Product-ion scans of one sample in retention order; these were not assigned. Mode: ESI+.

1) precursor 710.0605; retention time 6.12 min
m/z 102.0496 <46> 111.0528 <4> 113.0396 <4> 117.0701 <5> 124.0587 <42> 131.0472 <8> 133.0629 <100> 134.0657 <7> 146.0678 <32> 155.0715 <24> 168.0770 <7> 175.0665 <5> 177.0814 <52> 199.0906 <6> 221.0996 <10>.

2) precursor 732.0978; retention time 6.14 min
m/z 102.0537 <43> 113.0445 <4> 117.0748 <6> 124.0638 <41> 131.0523 <5> 133.0679 <100> 134.0709 <6> 146.0734 <21> 155.0776 <17> 168.0837 <7> 175.0721 <5> 177.0881 <39> 221.1084 <8>.

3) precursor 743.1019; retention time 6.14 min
m/z 102.0537 <40> 113.0440 <4> 117.0749 <5> 124.0637 <45> 131.0519 <6> 133.0680 <100> 134.0705 <6> 146.0735 <32> 155.0777 <24> 168.0837 <9> 175.0719 <6> 177.0882 <65> 199.0980 <7> 221.1084 <10>.

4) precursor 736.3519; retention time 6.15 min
m/z 102.0534 <43> 117.0743 <8> 124.0630 <36> 131.0519 <6> 133.0676 <100> 134.0704 <5> 144.0561 <20> 146.0734 <28> 155.0774 <18> 159.0788 <5> 166.0673 <11> 168.0840 <13> 175.0706 <6> 177.0875 <63> 178.0907 <5> 188.0758 <6> 190.0936 <4> 199.0988 <5> 210.0879 <4> 221.1081 <16> 437.1771 <4>.

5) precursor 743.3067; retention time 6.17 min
m/z 102.0814 <45> 117.1067 <6> 124.0978 <39> 131.0882 <7> 133.1041 <100> 134.1075 <7> 146.1135 <29> 155.1198 <17> 168.1298 <10> 175.1201 <6> 177.1361 <50> 199.1518 <5> 221.1682 <10>.

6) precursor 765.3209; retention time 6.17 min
m/z 102.0816 <36> 117.1066 <6> 124.0976 <38> 131.0879 <6> 133.1046 <100> 134.1073 <6> 146.1136 <27> 155.1201 <21> 168.1297 <9> 175.1200 <6> 177.1367 <56> 199.1526 <6> 221.1687 <11>.

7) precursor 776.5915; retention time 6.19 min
m/z 102.1160 <41> 113.1134 <4> 117.1461 <7> 124.1395 <41> 131.1320 <7> 133.1494 <100> 134.1527 <6> 146.1627 <31> 155.1721 <17> 168.1863 <8> 175.1790 <6> 177.1963 <56> 199.2189 <6> 221.2430 <10>.

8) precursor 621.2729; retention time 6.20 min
m/z 102.1159 <53> 111.1251 <5> 117.1460 <6> 124.1394 <43> 131.1316 <5> 133.1492 <100> 134.1523 <5> 146.1627 <26> 155.1722 <16> 168.1862 <5> 175.1788 <5> 177.1962 <48> 221.2424 <7>.

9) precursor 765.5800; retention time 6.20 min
m/z 102.1155 <42> 117.1460 <5> 124.1391 <40> 131.1316 <8> 133.1490 <100> 134.1523 <5> 146.1624 <36> 155.1722 <20> 159.1761 <4> 168.1861 <9> 175.1786 <7> 177.1960 <55> 190.2098 <4> 199.2187 <5> 221.2423 <13>.

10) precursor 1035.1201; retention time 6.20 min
m/z 102.1157 <20> 113.1133 <5> 117.1463 <10> 124.1390 <31> 131.1311 <7> 133.1488 <100> 134.1517 <6> 146.1625 <29> 155.1721 <24> 159.1768 <7> 161.1922 <5> 168.1854 <12> 175.1791 <10> 177.1959 <73> 178.1994 <5> 190.2099 <5> 199.2191 <12> 219.2273 <5> 221.2431 <22> 243.2676 <6> 265.2893 <8> 309.3371 <5>.

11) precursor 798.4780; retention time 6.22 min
m/z 102.0984 <38> 117.1261 <6> 124.1181 <42> 131.1094 <6> 133.1264 <100> 134.1295 <5> 146.1376 <28> 155.1456 <20> 168.1571 <9> 175.1487 <6> 177.1657 <59> 178.1687 <4> 199.1851 <7> 221.2048 <11>.

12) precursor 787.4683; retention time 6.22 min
m/z 102.0982 <40> 113.0931 <4> 117.1260 <6> 124.1178 <43> 131.1101 <5> 133.1261 <100> 134.1293 <6> 146.1372 <30> 155.1449 <22> 168.1572 <11> 175.1494 <8> 177.1655 <52> 178.1686 <4> 199.1848 <7> 221.2047 <11>.

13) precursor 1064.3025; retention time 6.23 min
m/z 102.0980 <22> 113.0941 <6> 115.1094 <5> 117.1264 <7> 124.1176 <23> 131.1088 <9> 133.1260 <100> 134.1289 <6> 146.1374 <21> 155.1453 <16> 159.1487 <5> 161.1655 <4> 168.1572 <11> 175.1488 <11> 177.1656 <65> 190.1774 <6> 199.1846 <7> 219.1885 <6> 221.2051 <20> 243.2245 <4> 265.2444 <7> 309.2839 <5>.

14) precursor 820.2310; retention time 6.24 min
m/z 102.0652 <33> 113.0567 <5> 117.0879 <6> 124.0777 <38> 131.0671 <6> 133.0831 <100> 134.0857 <5> 146.0901 <29> 155.0950 <21> 168.1026 <12> 175.0917 <8> 177.1081 <59> 178.1116 <5> 199.1202 <8> 221.1332 <11>.

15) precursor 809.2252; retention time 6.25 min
m/z 102.0651 <37> 113.0571 <5> 117.0880 <6> 124.0775 <44> 131.0668 <7> 133.0829 <100> 134.0860 <8> 146.0901 <29> 155.0955 <21> 168.1026 <14> 175.0919 <7> 177.1081 <58> 178.1106 <4> 199.1203 <7> 221.1327 <12>.

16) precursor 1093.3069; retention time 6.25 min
m/z 102.0648 <18> 113.0567 <7> 117.0881 <7> 124.0774 <24> 131.0667 <8> 133.0829 <100> 134.0858 <7> 144.0728 <5> 146.0898 <21> 155.0951 <16> 159.0971 <5> 161.1123 <4> 168.1021 <14> 175.0920 <12> 177.1079 <65> 178.1108 <5> 190.1145 <6> 199.1197 <10> 201.1070 <4> 219.1166 <7> 221.1329 <17> 243.1446 <4> 265.1579 <7> 309.1832 <5>.

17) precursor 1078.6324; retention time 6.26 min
m/z 102.0650 <19> 113.0570 <8> 117.0895 <7> 124.0774 <36> 131.0663 <11> 133.0825 <100> 134.0859 <9> 146.0899 <23> 155.0941 <25> 159.0975 <6> 161.1142 <6> 168.1025 <11> 175.0915 <16> 177.1078 <75> 178.1115 <7> 190.1160 <5> 199.1202 <14> 219.1169 <8> 221.1330 <29> 243.1446 <11> 265.1573 <9> 309.1850 <4>.

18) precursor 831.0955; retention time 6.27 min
m/z 102.0477 <31> 117.0679 <6> 124.0563 <38> 131.0443 <6> 133.0602 <100> 134.0628 <5> 146.0648 <25> 155.0685 <18> 159.0698 <4> 168.0736 <10> 175.0621 <7> 177.0777 <56> 178.0811 <5> 190.0820 <4> 199.0865 <8> 221.0953 <11>.

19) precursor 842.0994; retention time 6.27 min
m/z 102.0476 <33> 117.0680 <6> 124.0563 <39> 131.0445 <6> 133.0603 <100> 134.0628 <5> 146.0651 <27> 155.0683 <19> 168.0738 <10> 175.0615 <8> 177.0777 <64> 178.0802 <5> 199.0858 <8> 221.0951 <14>.

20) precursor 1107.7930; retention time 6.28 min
m/z 102.0470 <19> 113.0369 <5> 115.0526 <5> 117.0674 <7> 124.0560 <21> 131.0437 <13> 133.0598 <100> 134.0626 <9> 144.0485 <4> 146.0653 <23> 155.0679 <14> 161.0844 <5> 168.0741 <11> 175.0623 <13> 177.0773 <66> 178.0797 <5> 190.0821 <8> 199.0859 <11> 219.0795 <9> 221.0953 <20> 243.1040 <5> 265.1113 <8> 309.1312 <5> 353.1492 <5>.

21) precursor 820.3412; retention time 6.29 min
m/z 102.0470 <44> 113.0371 <6> 117.0667 <8> 124.0565 <42> 131.0447 <5> 133.0597 <100> 136.0480 <6> 146.0639 <32> 155.0689 <25> 166.0553 <4> 168.0731 <8> 175.0626 <8> 177.0780 <46> 199.0868 <7> 221.0957 <13> 265.1129 <6>.

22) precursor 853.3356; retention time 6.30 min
m/z 102.0453 <36> 113.0348 <5> 117.0657 <8> 124.0536 <44> 131.0414 <7> 133.0573 <100> 134.0600 <5> 146.0616 <32> 155.0653 <20> 168.0695 <11> 175.0576 <8> 177.0737 <65> 178.0767 <5> 190.0775 <5> 199.0814 <8> 221.0903 <13>.

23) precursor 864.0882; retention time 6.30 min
m/z 102.0451 <31> 113.0350 <4> 117.0653 <8> 124.0535 <41> 131.0410 <8> 133.0571 <100> 134.0601 <5> 146.0618 <30> 155.0647 <22> 168.0697 <13> 175.0580 <8> 177.0738 <65> 178.0760 <5> 190.0780 <4> 199.0819 <8> 221.0901 <16> 265.1065 <6>.

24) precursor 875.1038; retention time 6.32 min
m/z 102.0464 <39> 117.0668 <8> 124.0548 <39> 131.0432 <7> 133.0589 <100> 134.0621 <6> 146.0635 <31> 155.0669 <19> 159.0687 <4> 168.0716 <13> 175.0599 <8> 177.0756 <55> 190.0805 <4> 199.0838 <8> 221.0935 <13> 265.1097 <4>.

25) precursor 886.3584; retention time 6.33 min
m/z 102.0467 <30> 113.0362 <5> 117.0667 <7> 124.0550 <35> 131.0430 <6> 133.0588 <100> 134.0618 <6> 146.0637 <32> 155.0667 <18> 168.0721 <11> 175.0602 <8> 177.0759 <62> 178.0785 <5> 190.0805 <5> 199.0842 <8> 219.0774 <4> 221.0926 <16> 265.1107 <5>.

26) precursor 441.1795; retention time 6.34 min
m/z 102.0465 <77> 111.0523 <14> 123.0410 <15> 124.0550 <48> 131.0423 <16> 133.0581 <100> 133.0797 <22> 135.0728 <16> 139.0495 <21> 147.0119 <18> 149.0336 <15> 152.0281 <17> 155.0705 <41> 156.0714 <18> 160.0155 <15> 167.9550 <18> 177.0755 <60> 182.0267 <14> 221.0902 <17> 221.1298 <27> 233.0227 <17> 262.0712 <14> 285.0151 <16> 291.1108 <16> 303.0770 <16> 403.1208 <14> 414.0931 <14> 425.1430 <17>.

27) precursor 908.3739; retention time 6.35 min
m/z 102.0474 <28> 113.0372 <4> 117.0676 <7> 124.0560 <38> 131.0437 <6> 133.0598 <100> 134.0623 <5> 146.0645 <25> 155.0678 <18> 168.0733 <11> 175.0613 <7> 177.0772 <67> 178.0804 <5> 190.0830 <5> 199.0857 <9> 219.0797 <5> 221.0942 <17> 265.1114 <5>.

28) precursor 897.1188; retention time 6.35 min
m/z 102.0470 <31> 113.0376 <4> 117.0677 <8> 124.0557 <35> 131.0441 <7> 133.0597 <100> 134.0624 <5> 146.0643 <30> 155.0678 <19> 159.0695 <4> 168.0730 <12> 175.0615 <10> 177.0768 <60> 178.0801 <5> 190.0826 <5> 199.0855 <7> 219.0793 <4> 221.0947 <17>.

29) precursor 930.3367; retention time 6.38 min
m/z 102.0423 <25> 113.0315 <5> 117.0621 <6> 124.0498 <36> 131.0373 <9> 133.0531 <100> 134.0562 <6> 144.0408 <5> 146.0573 <28> 155.0602 <17> 159.0623 <5> 166.0484 <5> 168.0646 <13> 175.0524 <9> 177.0685 <56> 178.0708 <5> 190.0728 <5> 199.0763 <10> 219.0677 <4> 221.0834 <16> 265.0983 <5>.

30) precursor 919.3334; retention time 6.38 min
m/z 102.0423 <32> 117.0616 <11> 124.0499 <35> 131.0378 <7> 133.0529 <100> 134.0555 <5> 144.0413 <4> 146.0570 <31> 155.0603 <16> 159.0610 <6> 166.0486 <5> 168.0651 <12> 175.0527 <9> 177.0683 <57> 190.0719 <5> 199.0753 <7> 219.0673 <5> 221.0831 <16> 265.0986 <4>.

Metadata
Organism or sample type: Homo sapiens
Acquired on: maXis
Study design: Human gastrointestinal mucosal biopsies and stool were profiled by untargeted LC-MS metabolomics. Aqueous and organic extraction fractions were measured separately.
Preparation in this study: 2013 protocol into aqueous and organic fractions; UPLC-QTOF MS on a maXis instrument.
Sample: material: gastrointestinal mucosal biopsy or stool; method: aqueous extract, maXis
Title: Human dataset
Tags: Human, Gastrointestinal tract
MassIVE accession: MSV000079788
